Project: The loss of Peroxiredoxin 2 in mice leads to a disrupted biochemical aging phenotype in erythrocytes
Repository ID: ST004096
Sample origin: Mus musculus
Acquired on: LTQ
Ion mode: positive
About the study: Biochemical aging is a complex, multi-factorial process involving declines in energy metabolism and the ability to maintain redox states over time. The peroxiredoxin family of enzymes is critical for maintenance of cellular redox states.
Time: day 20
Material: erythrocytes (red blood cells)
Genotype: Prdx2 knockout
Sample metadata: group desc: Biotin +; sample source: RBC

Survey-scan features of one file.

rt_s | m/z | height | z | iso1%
294 | 404.0 | 8.5e4 | 1 | 36
295 | 225.2 | 1.6e5 | - | -
295 | 218.1 | 6.6e4 | - | -
296 | 344.2 | 8.2e4 | - | -
296 | 304.2 | 7.9e4 | - | -
296 | 498.2 | 9.0e4 | 1 | 28
297 | 542.2 | 8.7e4 | 1 | 39
297 | 356.0 | 9.9e4 | - | -
297 | 377.2 | 8.7e4 | 1 | 34
297 | 399.3 | 7.1e4 | - | -
298 | 347.0 | 1.8e5 | - | -
298 | 346.0 | 9.4e4 | - | -
298 | 345.1 | 8.6e4 | - | -
298 | 348.0 | 7.4e4 | - | -
302 | 332.3 | 1.2e5 | 1 | 30
302 | 248.0 | 1.7e5 | 1 | 23
302 | 231.3 | 8.0e4 | - | -
302 | 253.1 | 7.7e4 | - | -
303 | 292.0 | 5.0e5 | 1 | 17
303 | 297.2 | 1.9e5 | 1 | 20
304 | 232.1 | 2.7e5 | 1 | 21
304 | 264.0 | 1.6e5 | 1 | 28
304 | 300.2 | 1.5e5 | 1 | 34
304 | 269.2 | 1.5e5 | - | -
304 | 263.3 | 6.7e4 | - | -
304 | 215.1 | 1.1e5 | - | -
304 | 284.2 | 6.5e4 | - | -
305 | 102.2 | 4.3e5 | - | -
305 | 234.1 | 1.1e5 | - | -
305 | 130.2 | 9.4e4 | - | -
305 | 291.2 | 8.4e4 | - | -
305 | 285.9 | 7.7e4 | - | -
305 | 454.0 | 6.4e4 | - | -
305 | 302.3 | 2.9e5 | 1 | 24
305 | 254.1 | 9.5e4 | - | -
305 | 412.0 | 9.4e4 | - | -
306 | 431.9 | 3.4e6 | 1 | 25
306 | 437.2 | 6.1e5 | 1 | 24
306 | 474.0 | 2.4e5 | 1 | 33
306 | 850.9 | 1.4e5 | 1 | 63
306 | 446.1 | 1.2e5 | 1 | 42
306 | 239.2 | 1.0e5 | - | -
307 | 400.4 | 6.2e5 | 1 | 31
307 | 417.1 | 4.2e5 | 1 | 35
307 | 422.2 | 1.2e5 | - | -
307 | 423.3 | 1.1e5 | 1 | 31
307 | 330.1 | 9.8e4 | - | -
307 | 421.2 | 7.5e4 | - | -
307 | 415.4 | 7.4e4 | - | -
307 | 416.0 | 2.7e5 | - | -
307 | 426.3 | 2.7e5 | 1 | 29
307 | 358.4 | 8.1e4 | - | -
307 | 399.2 | 6.9e4 | - | -
308 | 436.0 | 7.0e4 | - | -
308 | 430.4 | 6.4e4 | - | -
309 | 262.0 | 3.0e6 | 1 | 14
309 | 245.0 | 9.7e5 | - | -
309 | 267.2 | 6.4e5 | 1 | 16
309 | 685.0 | 1.2e5 | - | -
309 | 394.4 | 1.1e5 | - | -
309 | 216.1 | 8.4e4 | - | -
309 | 661.0 | 7.2e4 | - | -
309 | 362.1 | 1.6e5 | - | -
309 | 244.1 | 6.6e4 | - | -
309 | 403.9 | 1.6e5 | 1 | 41
309 | 428.4 | 1.1e5 | 1 | 45
309 | 387.2 | 8.8e4 | 1 | 37
309 | 409.2 | 8.6e4 | - | -
310 | 246.0 | 3.9e6 | 1 | 15
310 | 277.9 | 2.3e6 | 1 | 19
310 | 229.2 | 1.2e6 | 1 | 18
310 | 283.2 | 1.1e6 | 1 | 16
310 | 277.2 | 8.0e5 | - | -
310 | 228.4 | 3.1e5 | - | -
310 | 435.4 | 9.7e4 | 1 | 34
310 | 319.2 | 8.7e4 | - | -
310 | 676.7 | 7.2e4 | 1 | 28
310 | 251.2 | 2.9e5 | 1 | 16
310 | 468.3 | 7.0e4 | 1 | 40
310 | 762.2 | 1.3e5 | - | -
310 | 398.3 | 9.3e4 | - | -
311 | 354.2 | 1.5e7 | 1 | 18
311 | 359.3 | 4.3e6 | 1 | 19
311 | 336.8 | 5.8e5 | 1 | 28
311 | 762.4 | 9.4e4 | - | -
311 | 472.3 | 7.9e4 | - | -
311 | 317.2 | 6.7e4 | - | -
311 | 389.4 | 1.6e5 | - | -
311 | 336.3 | 9.9e4 | - | -
312 | 384.2 | 2.1e5 | - | -
312 | 732.3 | 9.2e4 | - | -
312 | 324.3 | 2.8e7 | 1 | 21
312 | 346.3 | 2.6e6 | 1 | 23
312 | 323.5 | 2.5e6 | - | -
312 | 647.1 | 2.1e6 | 1 | 49
312 | 669.2 | 1.4e6 | 1 | 47
312 | 646.3 | 7.2e5 | - | -
312 | 377.1 | 4.4e5 | 1 | 26
312 | 668.5 | 3.5e5 | - | -
312 | 345.4 | 3.2e5 | - | -
